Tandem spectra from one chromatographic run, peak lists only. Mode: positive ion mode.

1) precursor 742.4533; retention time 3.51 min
# M/Z	Height
86.057	0.078
120.047	0.086
127.055	0.204
155.053	0.519
183.124	0.846
184.128	0.098
211.122	1.000
212.125	0.126
217.112	0.140
231.151	0.325
245.110	0.156
274.139	0.108
284.124	0.274
302.136	0.237
324.216	0.388
325.219	0.082
370.203	0.121
371.199	0.159
399.194	0.274
441.301	0.737
442.304	0.220
484.287	0.242
512.283	0.260
513.286	0.082
597.375	0.158
625.371	0.250
626.374	0.108
742.453	0.265

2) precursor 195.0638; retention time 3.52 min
# M/Z	Height
69.002	0.012
83.020	0.071
97.002	0.010
109.005	0.044
110.036	0.231
111.020	0.012
111.040	0.015
123.010	0.132
124.032	0.012
125.039	0.025
137.039	0.037
138.035	1.000
139.039	0.040
151.057	0.045
152.064	0.014
153.074	0.014
154.042	0.019
165.075	0.012
166.083	0.013
195.064	0.263

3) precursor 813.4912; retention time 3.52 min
# M/Z	Height
70.022	0.124
86.057	0.098
183.124	0.637
211.122	0.917
212.125	0.153
217.113	0.488
226.099	0.466
229.135	0.098
231.150	0.269
245.110	0.188
324.216	0.378
345.181	0.439
346.181	0.127
373.176	0.161
441.245	0.152
441.300	1.000
442.240	0.130
442.302	0.335
455.261	0.104
470.234	0.213
555.327	0.190
583.320	0.375
584.324	0.135
668.414	0.102
685.431	0.116
696.410	0.308
697.415	0.151
813.486	0.496

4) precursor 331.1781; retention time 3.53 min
# M/Z	Height
91.016	0.158
105.035	0.279
110.036	0.112
119.052	0.214
120.049	0.113
123.013	0.145
129.038	0.175
131.053	0.208
133.033	0.125
137.029	0.328
143.056	0.109
145.070	0.245
147.014	1.000
147.051	0.149
157.072	0.165
161.031	0.312
191.094	0.114
197.074	0.133
201.070	0.135
225.104	0.158
237.108	0.118
249.109	0.171
251.123	0.123
265.105	0.116
267.122	0.126
293.138	0.127
329.162	0.698
331.174	0.316

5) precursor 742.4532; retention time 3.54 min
# M/Z	Height
70.022	0.089
120.047	0.102
127.054	0.204
155.053	0.497
183.124	0.897
184.128	0.101
211.122	1.000
212.126	0.133
217.112	0.129
231.150	0.313
245.109	0.137
274.139	0.098
284.124	0.284
302.136	0.225
324.215	0.390
325.219	0.087
370.203	0.124
371.199	0.150
399.194	0.247
441.301	0.680
442.304	0.225
484.288	0.220
512.283	0.236
513.286	0.083
597.376	0.130
625.371	0.225
626.374	0.111
742.451	0.245

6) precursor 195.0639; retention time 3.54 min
# M/Z	Height
69.003	0.018
70.024	0.010
81.004	0.012
83.020	0.081
109.004	0.039
110.036	0.260
111.020	0.013
123.010	0.144
125.039	0.033
132.927	0.012
137.040	0.018
138.035	1.000
139.039	0.034
151.058	0.070
152.067	0.016
153.071	0.012
154.044	0.019
165.075	0.012
166.082	0.027
195.064	0.261

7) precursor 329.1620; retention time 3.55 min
# M/Z	Height
105.034	0.072
123.011	0.165
129.038	0.076
131.054	0.101
137.029	0.299
143.055	0.096
145.071	0.113
147.015	0.228
147.051	0.076
157.073	0.086
161.032	0.182
209.074	0.079
213.070	0.120
223.091	0.084
225.106	0.069
233.076	0.103
234.083	0.081
235.092	0.116
237.108	0.132
249.109	0.178
251.088	0.114
251.125	0.086
253.104	0.078
265.105	0.096
267.121	0.119
275.127	0.100
293.138	0.223
329.162	1.000

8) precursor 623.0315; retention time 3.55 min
# M/Z	Height
125.959	0.037
269.921	0.048
287.933	0.037
289.929	0.073
290.914	0.039
291.926	0.048
311.934	0.046
329.163	0.078
329.945	0.054
331.941	0.141
333.938	0.046
349.953	0.041
351.949	0.093
353.944	0.057
373.955	0.043
393.961	0.257
395.958	0.060
413.969	0.161
415.964	0.155
455.982	0.208
457.977	0.070
475.988	0.222
477.985	0.409
478.982	0.040
540.003	1.000
541.006	0.094
558.015	0.353
623.031	0.824

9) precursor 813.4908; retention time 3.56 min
# M/Z	Height
70.022	0.330
86.057	0.430
120.047	0.450
136.046	0.302
156.049	0.272
159.085	0.227
183.124	1.000
187.086	0.219
197.107	0.321
211.124	0.860
217.113	0.341
226.099	0.309
229.136	0.662
231.151	0.247
295.151	0.403
324.216	0.475
329.162	0.980
345.179	0.349
360.183	0.428
441.301	0.676
442.301	0.219
455.258	0.220
491.282	0.440
560.306	0.301
631.346	0.519
810.394	0.225
811.447	0.228
813.487	0.312

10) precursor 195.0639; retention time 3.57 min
# M/Z	Height
69.002	0.014
81.004	0.013
83.020	0.061
97.002	0.012
98.022	0.013
109.005	0.038
110.037	0.224
111.020	0.012
123.010	0.129
125.039	0.016
138.035	1.000
139.039	0.029
150.940	0.012
151.058	0.045
152.065	0.011
154.044	0.012
165.074	0.013
166.083	0.027
195.064	0.255

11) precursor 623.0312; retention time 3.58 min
# M/Z	Height
125.959	0.036
269.922	0.049
289.928	0.060
291.924	0.045
329.163	0.035
329.947	0.048
331.940	0.126
333.937	0.046
351.948	0.097
353.944	0.045
373.956	0.045
393.962	0.235
395.959	0.041
413.969	0.138
415.964	0.144
455.981	0.186
457.977	0.071
475.988	0.197
477.983	0.382
478.980	0.038
540.004	1.000
541.006	0.108
558.015	0.337
623.032	0.814

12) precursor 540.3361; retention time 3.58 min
# M/Z	Height
70.022	0.064
86.057	1.000
110.036	0.064
120.048	0.134
129.070	0.077
132.070	0.072
136.045	0.070
155.053	0.124
156.051	0.050
159.065	0.074
183.052	0.069
183.124	0.104
199.157	0.196
207.091	0.220
211.123	0.128
226.099	0.170
227.155	0.094
229.133	0.086
244.110	0.051
245.168	0.464
246.171	0.089
258.126	0.071
268.150	0.152
296.146	0.238
297.152	0.050
329.163	0.131
381.238	0.070
409.236	0.068

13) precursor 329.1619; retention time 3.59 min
# M/Z	Height
91.016	0.087
105.034	0.098
119.052	0.137
123.011	0.254
129.038	0.112
131.054	0.182
137.029	0.402
143.055	0.116
145.071	0.103
147.015	0.233
147.051	0.106
157.073	0.099
161.032	0.241
169.074	0.094
213.069	0.175
233.075	0.119
234.082	0.106
235.093	0.129
237.071	0.090
237.108	0.193
249.110	0.163
251.088	0.136
253.104	0.092
265.105	0.106
267.122	0.153
275.126	0.122
293.139	0.238
329.161	1.000

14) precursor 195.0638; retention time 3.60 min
# M/Z	Height
70.022	0.010
83.021	0.078
98.022	0.011
109.004	0.042
110.036	0.295
111.021	0.015
123.010	0.166
137.040	0.025
138.036	1.000
139.039	0.041
151.059	0.044
154.040	0.015
165.076	0.013
166.082	0.016
195.064	0.282

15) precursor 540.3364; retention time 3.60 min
# M/Z	Height
70.023	0.091
84.041	0.091
86.057	1.000
87.061	0.117
110.037	0.170
120.048	0.190
129.072	0.058
132.071	0.063
136.045	0.079
155.054	0.126
161.064	0.060
163.012	0.063
183.050	0.087
183.123	0.135
195.064	0.107
199.157	0.157
207.091	0.164
211.120	0.117
226.099	0.182
229.130	0.067
244.110	0.089
245.167	0.318
255.096	0.070
268.146	0.136
296.145	0.168
329.165	0.087
381.240	0.110
538.248	0.066

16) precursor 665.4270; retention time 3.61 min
# M/Z	Height
70.023	0.093
86.057	1.000
87.060	0.076
110.037	0.077
116.037	0.168
120.047	0.123
129.071	0.082
183.124	0.330
185.140	0.127
197.105	0.078
199.157	0.292
211.122	0.332
213.138	0.081
215.118	0.182
227.155	0.199
229.134	0.885
230.139	0.114
310.200	0.305
324.216	0.193
338.196	0.966
339.199	0.198
342.227	0.178
423.289	0.502
424.293	0.125
439.283	0.107
451.285	0.822
452.288	0.280
550.357	0.143

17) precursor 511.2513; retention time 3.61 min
# M/Z	Height
70.022	0.153
80.994	0.048
86.058	0.076
110.036	0.108
116.037	0.052
120.047	0.169
129.070	0.130
130.034	0.254
137.031	0.046
156.049	0.052
166.062	0.053
182.093	0.101
183.124	0.089
186.064	0.053
188.049	0.047
195.064	0.191
221.106	0.068
226.100	0.046
227.097	1.000
228.099	0.205
229.135	0.096
255.095	0.799
256.096	0.141
283.089	0.106
284.099	0.060
508.221	0.056
509.179	0.053
509.233	0.055

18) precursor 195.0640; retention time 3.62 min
# M/Z	Height
69.001	0.019
81.004	0.016
83.021	0.065
98.023	0.017
109.005	0.063
110.036	0.288
111.021	0.018
111.055	0.019
123.010	0.171
124.079	0.013
125.039	0.015
137.040	0.023
138.036	1.000
139.038	0.046
151.058	0.039
154.044	0.024
165.077	0.011
166.083	0.019
195.064	0.246

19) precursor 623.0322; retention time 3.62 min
# M/Z	Height
125.959	0.042
269.920	0.049
287.933	0.047
289.929	0.068
290.912	0.041
291.923	0.038
311.934	0.044
331.942	0.119
351.949	0.097
353.945	0.037
393.962	0.270
395.958	0.037
413.969	0.157
415.965	0.126
455.982	0.208
457.979	0.060
475.989	0.240
477.985	0.379
540.004	1.000
541.007	0.097
558.015	0.309
623.032	0.851

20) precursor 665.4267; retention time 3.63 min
# M/Z	Height
70.022	0.242
86.057	1.000
116.036	0.245
120.047	0.210
129.071	0.264
136.046	0.151
166.096	0.272
183.125	0.769
185.139	0.166
194.094	0.287
199.157	0.226
211.121	0.710
227.155	0.136
229.134	0.675
230.137	0.161
310.200	0.239
324.217	0.248
338.196	0.997
339.198	0.194
342.226	0.441
408.217	0.144
423.291	0.395
424.292	0.130
451.286	0.606
452.288	0.286
521.241	0.161
551.283	0.144
663.299	0.138

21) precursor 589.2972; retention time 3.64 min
# M/Z	Height
70.022	0.032
86.057	0.040
110.036	0.028
120.048	0.047
127.008	0.014
129.071	0.048
136.045	0.027
155.054	0.015
159.065	0.024
163.014	0.025
183.124	0.030
195.062	0.019
197.104	0.016
211.122	0.037
217.113	0.067
227.086	0.016
229.135	0.023
245.109	0.071
269.080	0.017
287.094	0.064
358.201	0.016
586.206	0.016
586.245	0.013
586.311	0.017
587.203	0.019
587.247	0.024
587.301	0.018
589.297	1.000

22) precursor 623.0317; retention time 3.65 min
# M/Z	Height
120.047	0.038
125.959	0.048
269.921	0.056
274.918	0.044
287.933	0.052
289.928	0.072
290.911	0.057
291.924	0.043
311.933	0.040
329.945	0.045
331.943	0.147
333.936	0.059
351.950	0.108
353.946	0.058
373.957	0.047
393.962	0.262
395.958	0.047
413.969	0.166
415.966	0.148
455.983	0.214
457.976	0.081
475.989	0.237
477.984	0.383
478.985	0.046
540.004	1.000
541.006	0.101
558.014	0.333
623.032	0.765

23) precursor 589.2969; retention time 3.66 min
# M/Z	Height
70.022	0.054
86.057	0.076
110.036	0.075
120.047	0.112
129.071	0.050
159.065	0.030
163.009	0.028
183.125	0.058
184.072	0.026
195.064	0.040
196.073	0.032
197.108	0.026
211.124	0.095
217.113	0.100
229.137	0.048
233.108	0.026
244.110	0.026
245.109	0.111
246.110	0.041
259.128	0.032
287.097	0.046
358.202	0.035
443.292	0.033
586.217	0.032
586.278	0.034
587.270	0.040
587.310	0.040
589.297	1.000

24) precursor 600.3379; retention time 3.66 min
# M/Z	Height
70.022	0.180
84.041	0.123
86.057	0.467
110.037	0.211
116.038	0.165
120.048	0.651
121.050	0.116
129.071	0.415
136.045	0.145
155.054	0.169
156.052	0.127
163.011	0.170
183.125	0.268
195.062	0.204
211.123	0.218
225.101	0.147
226.100	0.129
229.097	0.118
229.134	1.000
230.136	0.220
244.113	0.124
245.111	0.149
255.095	0.123
259.126	0.196
372.177	0.130
598.247	0.143
598.305	0.125
600.331	0.165

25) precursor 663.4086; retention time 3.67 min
# M/Z	Height
70.022	0.128
86.057	0.024
120.047	0.036
129.070	0.018
136.047	0.015
156.049	0.013
163.013	0.015
166.095	0.017
183.124	0.210
184.128	0.025
197.104	0.025
211.122	0.053
212.124	0.014
225.104	0.020
229.135	1.000
230.137	0.170
231.140	0.014
239.121	0.065
240.126	0.012
294.165	0.012
322.163	0.280
323.166	0.065
342.228	0.026
407.259	0.030
435.253	0.031
439.283	0.033
440.288	0.015
661.341	0.014

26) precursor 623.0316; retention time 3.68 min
# M/Z	Height
269.921	0.045
289.929	0.079
290.912	0.037
329.945	0.041
331.942	0.125
333.937	0.048
351.948	0.094
353.944	0.051
373.954	0.051
393.963	0.223
395.958	0.049
413.969	0.143
415.965	0.145
455.982	0.204
457.977	0.065
475.988	0.234
477.985	0.387
478.985	0.036
540.003	1.000
541.007	0.092
558.014	0.308
623.032	0.753

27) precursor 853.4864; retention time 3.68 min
# M/Z	Height
70.023	0.083
86.058	0.060
110.038	0.060
120.048	0.073
183.124	1.000
184.128	0.113
211.122	0.409
212.126	0.067
217.111	0.151
229.135	0.160
231.150	0.108
266.097	0.340
267.104	0.053
324.215	0.189
385.178	0.709
386.181	0.134
413.174	0.791
414.178	0.193
441.300	0.369
442.304	0.104
482.234	0.107
510.232	0.324
511.232	0.089
595.322	0.400
596.327	0.151
623.318	0.343
624.324	0.147
736.401	0.071

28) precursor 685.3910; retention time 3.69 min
# M/Z	Height
70.022	0.042
86.057	0.062
110.036	0.059
120.047	0.082
129.070	0.048
136.044	0.039
155.054	0.027
156.049	0.027
183.126	0.069
184.085	0.045
195.065	0.025
211.123	0.046
217.109	0.028
229.136	0.038
245.109	0.028
348.172	0.028
353.215	0.024
429.245	0.036
462.264	0.032
475.251	0.049
572.306	0.241
573.308	0.086
682.269	0.030
682.316	0.030
682.387	0.029
683.268	0.037
683.336	0.045
685.389	1.000

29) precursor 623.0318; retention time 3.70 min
# M/Z	Height
125.959	0.057
269.921	0.054
287.932	0.061
289.928	0.074
290.912	0.050
291.923	0.041
309.938	0.038
329.946	0.039
331.942	0.154
333.937	0.061
351.949	0.092
353.945	0.068
373.955	0.058
393.962	0.237
395.958	0.045
411.972	0.041
413.969	0.155
415.965	0.159
455.981	0.200
457.978	0.074
475.990	0.243
477.984	0.405
478.982	0.037
540.004	1.000
541.006	0.093
558.016	0.354
559.017	0.038
623.032	0.756

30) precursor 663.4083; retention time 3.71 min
# M/Z	Height
70.023	0.161
84.041	0.080
86.058	0.128
110.036	0.076
120.047	0.214
129.070	0.157
136.044	0.085
155.053	0.054
156.047	0.066
159.062	0.056
163.012	0.081
183.124	0.278
195.064	0.079
211.123	0.132
214.098	0.051
226.099	0.050
229.135	1.000
230.137	0.159
239.119	0.076
244.115	0.059
263.118	0.061
295.173	0.063
322.161	0.234
404.159	0.052
660.285	0.111
661.254	0.101
661.322	0.105
661.404	0.076

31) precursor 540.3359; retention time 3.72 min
# M/Z	Height
70.023	0.274
84.041	0.185
86.057	1.000
110.036	0.270
116.037	0.126
120.047	0.376
129.070	0.218
130.034	0.264
136.046	0.205
137.027	0.127
152.076	0.117
155.053	0.166
163.010	0.151
183.125	0.363
195.064	0.237
211.123	0.365
217.105	0.124
226.104	0.149
229.134	0.330
245.164	0.156
255.089	0.168
266.143	0.124
269.068	0.125
297.119	0.115
342.196	0.127
537.212	0.156
537.262	0.149
538.220	0.262

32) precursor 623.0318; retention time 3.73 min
# M/Z	Height
125.959	0.039
269.920	0.054
287.932	0.055
289.929	0.086
290.913	0.050
291.925	0.053
309.939	0.045
311.934	0.045
329.945	0.042
331.942	0.121
333.938	0.042
349.955	0.041
351.949	0.125
353.945	0.046
373.954	0.051
391.966	0.039
393.962	0.255
395.959	0.046
413.970	0.166
415.966	0.140
455.981	0.217
457.978	0.073
475.989	0.223
477.985	0.393
540.004	1.000
541.007	0.117
558.015	0.372
623.031	0.806

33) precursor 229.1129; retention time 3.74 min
# M/Z	Height
68.007	0.082
79.013	0.084
81.029	0.109
91.014	0.088
93.031	0.087
103.018	0.187
105.034	1.000
110.012	0.143
115.020	0.155
125.038	0.934
128.031	0.080
131.054	0.110
144.053	0.119
145.041	0.121
145.058	0.126
147.028	0.099
155.038	0.077
159.050	0.082
161.042	0.194
167.043	0.135
172.047	0.145
181.070	0.127
182.073	0.175
186.069	0.081
200.085	0.080
210.070	0.141
212.069	0.123
229.112	0.230

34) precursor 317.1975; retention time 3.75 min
# M/Z	Height
84.041	0.079
95.047	0.052
105.033	0.043
107.015	0.062
110.035	0.060
119.052	0.047
120.047	0.046
129.070	0.068
131.054	0.073
134.030	0.063
145.071	0.044
147.087	0.082
157.074	0.045
159.089	0.084
173.106	0.057
174.066	0.063
183.092	0.067
187.013	0.041
190.061	0.055
197.109	0.082
203.058	1.000
204.061	0.157
246.131	0.070
253.178	0.150
256.082	0.049
271.190	0.175
299.185	0.067
315.115	0.063

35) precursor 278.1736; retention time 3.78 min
# M/Z	Height
84.041	0.054
91.016	0.405
105.034	0.454
115.020	0.119
117.036	0.565
129.039	0.209
141.039	0.062
153.041	0.062
155.057	0.367
178.052	0.311
179.060	0.342
180.063	0.064
190.053	0.062
191.061	1.000
192.067	0.210
193.076	0.154
203.063	0.354
204.070	0.328
205.078	0.531
206.083	0.083
216.070	0.051
217.079	0.126
218.088	0.658
219.091	0.083
231.095	0.057
233.112	0.765
234.116	0.125
278.174	0.308

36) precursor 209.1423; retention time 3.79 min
# M/Z	Height
70.023	0.027
80.009	0.020
84.040	0.022
86.057	0.031
95.013	0.033
96.033	0.037
98.022	0.067
105.033	0.018
110.036	0.018
111.020	0.030
114.056	0.026
123.023	0.925
124.031	0.425
125.039	0.137
134.030	0.019
135.061	0.018
137.041	0.035
138.097	0.054
139.055	0.018
139.094	0.077
153.073	0.092
154.045	0.044
161.051	0.019
166.083	0.178
167.091	1.000
168.095	0.080
183.124	0.028
209.142	0.235

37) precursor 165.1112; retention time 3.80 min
# M/Z	Height
79.014	0.050
80.010	0.046
94.027	0.060
95.032	0.041
103.016	0.050
105.036	0.048
106.032	0.062
107.027	0.092
108.033	0.065
109.042	0.046
120.048	0.073
121.043	0.344
122.050	1.000
123.024	0.043
123.058	0.338
124.056	0.073
134.035	0.043
135.063	0.109
139.971	0.042
148.047	0.058
150.087	0.084
165.110	0.154

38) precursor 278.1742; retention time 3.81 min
# M/Z	Height
84.041	0.055
91.016	0.500
103.018	0.057
105.034	0.558
115.020	0.163
117.036	0.672
118.040	0.063
129.038	0.256
141.040	0.105
153.041	0.062
155.057	0.389
178.052	0.326
179.060	0.380
180.063	0.061
190.054	0.086
191.062	1.000
192.067	0.295
193.076	0.157
203.063	0.379
204.070	0.334
205.078	0.547
206.082	0.090
217.080	0.158
218.088	0.710
219.092	0.115
233.113	0.618
234.116	0.099
278.174	0.248

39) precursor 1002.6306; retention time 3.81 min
# M/Z	Height
86.058	0.015
120.049	0.017
136.044	0.011
180.079	0.018
217.109	0.016
229.135	0.019
244.112	0.011
293.170	0.015
310.197	0.010
364.253	0.014
390.231	0.012
392.248	0.014
412.285	0.012
489.307	0.010
671.420	0.018
758.442	0.014
760.466	0.026
761.465	0.016
871.535	0.013
873.543	0.013
958.608	0.011
999.406	0.011
999.457	0.013
999.578	0.016
1000.420	0.011
1000.499	0.012
1000.595	0.012
1002.631	1.000

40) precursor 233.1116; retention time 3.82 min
# M/Z	Height
91.016	0.227
103.019	0.046
105.035	0.111
115.020	0.084
117.037	0.077
118.034	0.046
122.026	0.045
128.028	0.059
129.038	0.056
130.033	1.000
131.037	0.201
132.048	0.069
143.052	0.050
155.058	0.049
161.031	0.056
165.042	0.043
178.052	0.130
190.055	0.048
191.062	0.207
202.058	0.079
203.062	0.289
204.071	0.218
205.077	0.142
215.062	0.066
217.078	0.180
218.087	0.262
231.092	0.044
233.112	0.211

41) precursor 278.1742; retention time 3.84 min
# M/Z	Height
84.042	0.059
91.016	0.443
103.018	0.054
105.034	0.523
115.020	0.160
117.036	0.614
118.039	0.064
129.038	0.228
141.040	0.082
153.041	0.050
155.057	0.331
156.060	0.050
178.052	0.317
179.060	0.362
190.054	0.081
191.061	1.000
192.067	0.273
193.076	0.146
203.063	0.351
204.070	0.374
205.078	0.484
206.082	0.101
217.080	0.150
218.087	0.673
219.091	0.113
233.112	0.562
234.116	0.082
278.174	0.231

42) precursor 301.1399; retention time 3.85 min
# M/Z	Height
83.021	0.047
91.016	0.050
103.019	0.059
105.034	0.135
111.057	0.146
119.050	0.039
120.048	0.077
124.030	0.092
130.036	0.054
136.042	0.038
137.040	0.094
138.046	0.140
145.072	0.038
146.031	0.053
146.068	0.068
151.057	0.092
152.066	0.067
153.073	1.000
154.078	0.075
164.043	0.046
173.077	0.038
186.064	0.037
210.078	0.041
229.149	0.119
233.108	0.040
255.133	0.052
257.148	0.106
301.140	0.194

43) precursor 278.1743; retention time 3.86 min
# M/Z	Height
84.041	0.069
91.016	0.513
103.018	0.059
105.034	0.551
115.020	0.164
117.036	0.632
118.040	0.068
128.030	0.054
129.038	0.263
141.040	0.118
155.057	0.393
168.039	0.070
178.052	0.308
179.059	0.386
190.054	0.064
191.061	1.000
192.067	0.270
193.077	0.156
203.063	0.385
204.070	0.339
205.078	0.554
206.082	0.087
217.080	0.140
218.088	0.675
219.092	0.119
233.112	0.604
234.116	0.100
278.174	0.261

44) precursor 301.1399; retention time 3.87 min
# M/Z	Height
83.020	0.072
84.041	0.150
91.016	0.091
103.018	0.063
105.033	0.249
110.036	0.077
111.058	0.154
120.047	0.109
124.030	0.062
131.052	0.104
137.039	0.104
138.049	0.126
146.065	0.097
151.056	0.106
152.066	0.103
153.073	1.000
154.077	0.111
162.062	0.069
173.104	0.069
190.062	0.082
195.055	0.081
210.078	0.072
217.075	0.064
229.152	0.129
255.131	0.092
255.193	0.086
257.148	0.194
301.141	0.449

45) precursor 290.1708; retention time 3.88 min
# M/Z	Height
84.041	0.074
91.015	0.049
93.031	0.050
95.012	0.050
95.046	0.078
119.051	0.050
129.071	0.046
130.031	0.054
131.027	0.071
133.069	0.048
135.085	0.048
145.072	0.059
147.087	0.071
160.048	0.065
161.105	0.066
169.072	0.048
176.058	0.100
177.053	0.047
178.069	0.047
202.061	0.048
204.055	0.201
205.063	0.239
216.077	0.046
247.113	0.219
248.120	1.000
249.122	0.143
288.140	0.053
290.172	0.333

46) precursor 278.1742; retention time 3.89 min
# M/Z	Height
84.041	0.073
91.016	0.447
103.018	0.065
105.034	0.548
115.020	0.181
117.036	0.600
118.039	0.065
129.038	0.239
141.039	0.086
153.041	0.066
155.057	0.344
168.039	0.095
178.051	0.275
179.059	0.309
190.055	0.082
191.061	1.000
192.067	0.265
193.076	0.149
203.062	0.340
204.070	0.293
205.078	0.509
206.082	0.062
217.080	0.124
218.088	0.655
219.091	0.108
233.112	0.539
234.116	0.090
278.174	0.220

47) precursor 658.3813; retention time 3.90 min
# M/Z	Height
70.023	0.156
86.057	0.118
110.035	0.061
120.048	0.167
129.071	0.111
136.044	0.102
158.089	0.059
163.009	0.077
183.125	0.185
195.061	0.095
211.124	0.079
217.112	0.244
228.151	0.070
229.134	1.000
230.137	0.102
245.109	0.162
278.176	0.062
281.133	0.144
283.149	0.282
284.151	0.056
369.161	0.056
376.215	0.072
473.266	0.059
655.313	0.058
655.363	0.083
656.262	0.056
656.328	0.067
656.372	0.070

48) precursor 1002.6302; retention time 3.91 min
# M/Z	Height
86.058	0.032
129.070	0.021
136.044	0.037
163.011	0.036
211.122	0.027
226.096	0.025
227.084	0.023
229.133	0.078
243.131	0.027
244.110	0.031
263.121	0.023
293.168	0.021
390.222	0.025
393.243	0.022
466.204	0.022
489.303	0.031
493.300	0.027
572.340	0.022
588.339	0.026
590.353	0.061
760.459	0.060
872.541	0.023
999.394	0.024
999.489	0.036
1000.354	0.026
1000.431	0.051
1000.484	0.052
1002.632	1.000

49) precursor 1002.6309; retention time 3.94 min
# M/Z	Height
86.057	0.055
163.014	0.056
173.069	0.049
177.029	0.061
183.125	0.087
229.134	0.064
245.101	0.052
263.121	0.047
302.161	0.043
324.218	0.049
342.228	0.062
351.165	0.043
360.183	0.045
377.170	0.057
388.215	0.046
390.227	0.058
407.226	0.057
485.237	0.050
489.299	0.057
572.351	0.049
646.301	0.045
760.458	0.092
855.447	0.043
999.454	0.056
999.521	0.097
1000.430	0.073
1000.484	0.074
1002.631	1.000

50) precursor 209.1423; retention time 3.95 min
# M/Z	Height
69.002	0.022
70.022	0.011
81.005	0.023
82.013	0.142
83.019	0.015
96.031	0.012
98.022	0.015
109.041	0.019
111.020	0.013
124.031	0.021
125.075	1.000
126.078	0.078
138.097	0.030
139.056	0.026
147.061	0.014
148.072	0.011
149.078	0.033
153.039	0.014
153.075	0.010
154.045	0.024
167.091	0.153
179.093	0.029
180.100	0.011
191.129	0.024
194.118	0.016
209.142	0.219

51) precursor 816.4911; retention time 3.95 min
# M/Z	Height
86.057	0.135
120.047	0.036
136.045	1.000
137.050	0.070
157.106	0.058
183.124	0.039
185.104	0.101
207.091	0.038
229.138	0.041
235.088	0.087
245.168	0.087
249.142	0.060
277.139	0.043
310.199	0.087
338.195	0.471
339.200	0.082
348.181	0.078
349.185	0.033
473.272	0.302
474.274	0.090
479.283	0.032
501.266	0.822
502.270	0.285
503.273	0.048
572.305	0.617
573.308	0.237
685.391	0.063
686.397	0.060

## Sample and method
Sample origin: Paenibacillus
MS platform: impact HD
Preparation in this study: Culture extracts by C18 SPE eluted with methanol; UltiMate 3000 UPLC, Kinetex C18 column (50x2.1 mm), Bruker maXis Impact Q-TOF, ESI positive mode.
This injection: time: 96 h; medium: Nutrient Broth; treatment: coffee extract; material: bacterial culture extract
Dataset: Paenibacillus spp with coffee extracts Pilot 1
